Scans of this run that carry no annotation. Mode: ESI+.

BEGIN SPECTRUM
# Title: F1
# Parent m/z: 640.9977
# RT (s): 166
247.9286 → 19, 261.1144 → 23, 334.8556 → 27, 342.0550 → 17, 347.8546 → 17
352.0169 → 17, 412.9634 → 20, 445.1831 → 17, 445.9666 → 21, 455.3189 → 23
518.0103 → 36, 555.8107 → 32, 566.0211 → 22, 572.8140 → 23, 602.0220 → 100
617.9570 → 24, 622.0287 → 33, 641.0010 → 72
END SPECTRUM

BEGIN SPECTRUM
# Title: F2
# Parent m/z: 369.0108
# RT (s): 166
85.0504 → 67, 113.9603 → 44, 148.1243 → 56, 214.9360 → 77, 230.9280 → 58
246.9002 → 54, 247.9345 → 48, 250.1132 → 42, 250.9376 → 79, 268.7943 → 56
298.0970 → 58, 309.9490 → 48, 313.9463 → 94, 328.7296 → 62, 339.1545 → 58
339.2200 → 100, 351.2351 → 56, 357.9500 → 54
END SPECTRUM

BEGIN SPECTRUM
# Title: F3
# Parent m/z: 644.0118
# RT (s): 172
127.0840 → 7, 262.9567 → 8, 308.0618 → 6, 331.9470 → 6, 363.8145 → 6
389.0453 → 10, 405.8746 → 8, 411.0631 → 11, 455.9587 → 8, 498.0103 → 7
579.0662 → 6, 602.0276 → 27, 618.8370 → 7, 621.9761 → 6, 622.0374 → 8
639.4476 → 7, 641.0059 → 21, 644.0172 → 100
END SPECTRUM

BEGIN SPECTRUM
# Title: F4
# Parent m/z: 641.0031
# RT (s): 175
214.9740 → 29, 250.9414 → 25, 296.8644 → 35, 312.1086 → 27, 313.8132 → 25
359.8778 → 36, 422.8592 → 21, 465.8836 → 22, 489.5476 → 26, 497.3331 → 24
503.1933 → 30, 512.7889 → 23, 556.7496 → 24, 598.6028 → 26, 602.0179 → 38
618.7323 → 27, 622.0131 → 24, 641.0001 → 100
END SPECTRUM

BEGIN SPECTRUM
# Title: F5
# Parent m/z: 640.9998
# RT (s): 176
157.0889 → 30, 204.9766 → 30, 205.9566 → 35, 211.1016 → 30, 247.9305 → 37
259.8850 → 39, 263.9210 → 30, 308.6957 → 39, 310.9927 → 30, 415.9832 → 31
456.2320 → 33, 463.9558 → 30, 511.9074 → 37, 519.0366 → 59, 576.8682 → 40
577.9564 → 35, 602.0161 → 59, 641.0069 → 100
END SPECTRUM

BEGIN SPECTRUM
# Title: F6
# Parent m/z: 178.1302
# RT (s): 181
91.0516 → 21, 114.9450 → 20, 119.0486 → 100, 120.0529 → 24, 132.0058 → 27
136.0455 → 32, 149.0119 → 26, 150.0128 → 17, 155.9747 → 14, 172.9500 → 17
174.9749 → 18, 175.9820 → 15
END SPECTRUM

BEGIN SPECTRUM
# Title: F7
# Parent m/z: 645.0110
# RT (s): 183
261.9747 → 33, 273.1797 → 42, 370.8115 → 38, 434.3401 → 39, 532.1342 → 36
533.0886 → 37, 542.9010 → 45, 575.9805 → 36, 584.0208 → 34, 595.9837 → 45
601.7613 → 34, 602.0210 → 59, 635.0830 → 33, 641.3043 → 95, 641.4928 → 37
642.3152 → 51, 643.2900 → 33, 645.0115 → 100
END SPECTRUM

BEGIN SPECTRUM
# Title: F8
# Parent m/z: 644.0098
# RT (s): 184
133.9541 → 9, 296.9303 → 9, 360.0087 → 9, 368.7813 → 8, 415.9768 → 9
457.0138 → 9, 459.9838 → 9, 464.6900 → 9, 490.9496 → 10, 527.0396 → 15
587.5653 → 10, 602.0179 → 30, 612.9697 → 9, 619.9698 → 8, 632.1080 → 9
640.9932 → 36, 641.3088 → 9, 644.0169 → 100
END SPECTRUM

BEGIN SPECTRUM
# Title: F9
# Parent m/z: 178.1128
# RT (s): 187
91.0496 → 67, 91.0958 → 57, 119.0467 → 100, 120.0473 → 53, 124.9974 → 63
142.9913 → 33, 146.9636 → 43, 153.0368 → 65, 168.0649 → 96
END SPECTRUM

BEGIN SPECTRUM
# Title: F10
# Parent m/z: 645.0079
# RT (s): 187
154.8883 → 38, 237.0260 → 31, 249.0091 → 44, 250.1113 → 29, 259.0629 → 53
280.7617 → 33, 294.0901 → 31, 300.9581 → 42, 326.9220 → 42, 402.9776 → 38
447.8853 → 35, 448.9720 → 31, 521.7836 → 41, 533.8592 → 35, 555.7839 → 32
565.3931 → 31, 571.0303 → 36, 645.0170 → 100
END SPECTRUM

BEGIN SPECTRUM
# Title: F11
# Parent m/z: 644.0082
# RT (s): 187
171.0184 → 6, 227.9586 → 4, 306.7847 → 8, 322.8579 → 6, 339.2199 → 5
506.8347 → 5, 518.0146 → 7, 539.2394 → 6, 540.0048 → 7, 541.1207 → 5
550.5427 → 5, 572.0811 → 6, 602.0122 → 21, 620.5208 → 6, 623.9445 → 5
641.0070 → 24, 641.5016 → 6, 644.0118 → 100
END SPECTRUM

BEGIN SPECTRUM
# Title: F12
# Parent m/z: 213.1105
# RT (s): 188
89.0565 → 8, 125.9865 → 12, 136.9525 → 6, 138.9870 → 9, 148.9700 → 6
149.9369 → 16, 155.9818 → 12, 162.0049 → 11, 172.9524 → 16, 173.8996 → 5
190.9556 → 8, 195.1310 → 15, 196.1301 → 7, 201.0990 → 10, 213.1079 → 100
END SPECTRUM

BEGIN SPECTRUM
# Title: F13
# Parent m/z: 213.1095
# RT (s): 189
89.0401 → 5, 93.0702 → 7, 95.0064 → 8, 109.0621 → 6, 131.9314 → 5
135.0081 → 5, 144.0022 → 6, 147.9879 → 5, 149.9374 → 6, 162.0080 → 13
172.9629 → 5, 176.0048 → 8, 195.1245 → 5, 213.1088 → 100
END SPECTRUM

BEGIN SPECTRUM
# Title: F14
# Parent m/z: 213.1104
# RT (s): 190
89.0570 → 6, 92.9781 → 7, 102.9557 → 5, 117.0695 → 5, 119.0497 → 6
125.9883 → 5, 131.0500 → 4, 136.9361 → 5, 143.9900 → 6, 149.9394 → 11
162.0102 → 5, 163.0288 → 8, 167.9515 → 12, 169.0109 → 7, 170.0419 → 6
195.1230 → 13, 210.1446 → 6, 213.1101 → 100
END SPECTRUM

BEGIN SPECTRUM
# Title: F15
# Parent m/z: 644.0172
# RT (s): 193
207.0820 → 3, 284.8213 → 3, 425.8819 → 3, 455.9896 → 4, 518.0089 → 3
543.0045 → 3, 562.0201 → 3, 578.9519 → 3, 582.0143 → 3, 602.0267 → 9
602.5316 → 3, 606.0121 → 5, 612.8505 → 4, 617.0352 → 4, 641.0080 → 17
641.0996 → 4, 641.4975 → 5, 644.0085 → 100
END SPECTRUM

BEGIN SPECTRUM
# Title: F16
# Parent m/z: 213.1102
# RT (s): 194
83.0194 → 8, 84.9595 → 6, 89.0594 → 6, 100.9720 → 4, 135.0827 → 9
140.0382 → 7, 149.9435 → 12, 174.0308 → 6, 179.0228 → 7, 183.0296 → 6
188.9281 → 5, 200.0270 → 5, 203.1575 → 5, 206.9775 → 8, 213.1089 → 100
END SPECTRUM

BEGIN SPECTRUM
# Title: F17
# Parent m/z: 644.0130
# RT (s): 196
170.1351 → 11, 272.8718 → 8, 274.9418 → 9, 324.8321 → 10, 381.1093 → 8
415.9689 → 11, 470.9094 → 8, 514.9205 → 10, 538.0098 → 8, 540.8901 → 8
602.0264 → 14, 603.0746 → 11, 618.9984 → 9, 640.9836 → 20, 641.0119 → 19
641.0817 → 10, 641.3198 → 8, 644.0119 → 100
END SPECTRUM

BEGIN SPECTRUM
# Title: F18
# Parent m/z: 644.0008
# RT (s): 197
234.1150 → 17, 357.2234 → 12, 358.1206 → 15, 399.9205 → 12, 452.9892 → 20
457.9848 → 12, 459.9760 → 13, 472.9017 → 13, 491.7117 → 16, 538.0053 → 13
555.9361 → 12, 573.8415 → 14, 582.0352 → 16, 597.2589 → 13, 602.0215 → 38
625.5742 → 12, 640.9964 → 100, 641.5017 → 19
END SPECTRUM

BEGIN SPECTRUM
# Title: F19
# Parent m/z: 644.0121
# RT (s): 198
123.9913 → 6, 219.0946 → 4, 268.9226 → 5, 351.9553 → 4, 383.8468 → 5
438.9381 → 5, 492.9479 → 5, 532.1921 → 5, 540.0203 → 4, 558.0145 → 5
562.0232 → 6, 600.6995 → 5, 602.0250 → 14, 623.0201 → 5, 641.0053 → 21
641.5140 → 9, 642.0204 → 7, 644.0129 → 100
END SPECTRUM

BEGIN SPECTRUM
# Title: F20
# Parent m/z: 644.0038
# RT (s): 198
236.9702 → 6, 268.9886 → 5, 316.9602 → 6, 330.9408 → 5, 371.1338 → 6
414.9691 → 5, 455.9887 → 5, 467.7451 → 7, 482.8472 → 5, 531.9774 → 8
570.7964 → 6, 579.9177 → 5, 602.0281 → 12, 630.3840 → 6, 640.9824 → 15
641.0374 → 10, 641.5034 → 10, 644.0084 → 100
END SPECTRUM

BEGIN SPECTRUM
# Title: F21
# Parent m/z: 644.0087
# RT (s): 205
204.1187 → 9, 211.1551 → 9, 245.9407 → 7, 252.9302 → 6, 319.0840 → 7
335.1079 → 10, 393.2312 → 10, 395.8304 → 8, 444.2945 → 9, 503.9443 → 8
506.6945 → 7, 513.4692 → 9, 519.9858 → 7, 570.8628 → 6, 601.6920 → 7
637.8954 → 7, 641.0010 → 28, 644.0054 → 100
END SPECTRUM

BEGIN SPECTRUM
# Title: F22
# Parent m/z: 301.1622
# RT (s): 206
145.0644 → 5, 182.9544 → 6, 205.0721 → 6, 212.9506 → 5, 217.9538 → 5
227.0502 → 5, 234.0398 → 3, 241.1833 → 5, 251.0840 → 7, 276.9977 → 5
280.9527 → 5, 283.1728 → 7, 299.0574 → 4, 299.1478 → 11, 299.1934 → 9
301.1633 → 100
END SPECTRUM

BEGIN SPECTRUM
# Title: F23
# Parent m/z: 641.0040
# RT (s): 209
147.0775 → 22, 181.0121 → 34, 191.0073 → 27, 246.9223 → 26, 307.9688 → 23
353.9595 → 26, 364.9572 → 39, 408.7670 → 24, 431.1490 → 26, 438.9225 → 26
455.1810 → 35, 467.8210 → 25, 504.5497 → 33, 564.5889 → 31, 582.0193 → 29
608.3209 → 29, 618.9519 → 32, 641.0009 → 100
END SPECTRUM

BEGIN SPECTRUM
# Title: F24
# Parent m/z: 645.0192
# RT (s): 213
303.1519 → 48, 308.9189 → 71, 343.1146 → 79, 353.0879 → 67, 374.8423 → 50
374.9033 → 48, 447.1227 → 88, 464.7838 → 69, 496.9600 → 52, 569.5461 → 67
580.9738 → 55, 584.9686 → 64, 599.9930 → 50, 622.0356 → 64, 627.0332 → 62
641.4976 → 100, 642.0090 → 67, 645.0215 → 60
END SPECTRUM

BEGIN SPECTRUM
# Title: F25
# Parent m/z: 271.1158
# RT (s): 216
153.0298 → 11, 173.1161 → 11, 202.0162 → 6, 207.9504 → 7, 219.1000 → 6
228.1346 → 5, 258.9214 → 7, 265.9658 → 7, 267.1150 → 7, 271.1183 → 100
END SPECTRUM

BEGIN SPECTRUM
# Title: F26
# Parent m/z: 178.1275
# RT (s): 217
91.0556 → 91, 97.9881 → 62, 119.0485 → 85, 120.0518 → 79, 145.0665 → 88
159.0070 → 76, 160.0170 → 100
END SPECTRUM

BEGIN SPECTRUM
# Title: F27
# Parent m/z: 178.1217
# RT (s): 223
74.9714 → 7, 116.0666 → 7, 119.0489 → 16, 128.9520 → 5, 133.9904 → 12
136.0885 → 9, 156.9718 → 14, 172.9526 → 6, 178.1238 → 100
END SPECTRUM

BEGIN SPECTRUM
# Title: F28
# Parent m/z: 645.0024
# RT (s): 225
188.9463 → 53, 210.1116 → 98, 212.9126 → 58, 217.1334 → 58, 288.9493 → 71
327.9566 → 49, 341.9857 → 53, 389.9867 → 53, 452.7932 → 60, 514.0040 → 53
585.1364 → 49, 586.6962 → 49, 601.9282 → 76, 626.0391 → 47, 627.2029 → 53
630.3440 → 100, 640.9907 → 64, 642.0157 → 78
END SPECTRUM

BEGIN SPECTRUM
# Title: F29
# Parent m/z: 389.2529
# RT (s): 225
113.9627 → 5, 162.1433 → 4, 189.9624 → 6, 196.9301 → 4, 255.0076 → 5
255.1390 → 5, 277.1635 → 6, 284.3189 → 6, 308.9857 → 4, 326.8614 → 7
337.0955 → 6, 338.8278 → 4, 348.0005 → 5, 359.0010 → 6, 370.1421 → 6
387.0151 → 4, 387.2386 → 7, 389.2523 → 100
END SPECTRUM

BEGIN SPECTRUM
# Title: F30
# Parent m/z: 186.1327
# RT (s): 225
75.0235 → 12, 84.9634 → 9, 119.9543 → 6, 123.9474 → 8, 124.0796 → 8
127.0917 → 10, 128.9499 → 6, 129.0685 → 9, 131.0851 → 7, 136.9538 → 8
141.9579 → 6, 145.1087 → 7, 161.9727 → 11, 163.1141 → 80, 164.1239 → 8
181.1269 → 100, 183.0259 → 11, 186.1312 → 16
END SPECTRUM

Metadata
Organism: Homo sapiens
MS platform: maXis
Study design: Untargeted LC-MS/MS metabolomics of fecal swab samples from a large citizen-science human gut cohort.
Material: feces
Extract: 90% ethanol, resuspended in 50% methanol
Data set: AmericanGut3K dataset
MassIVE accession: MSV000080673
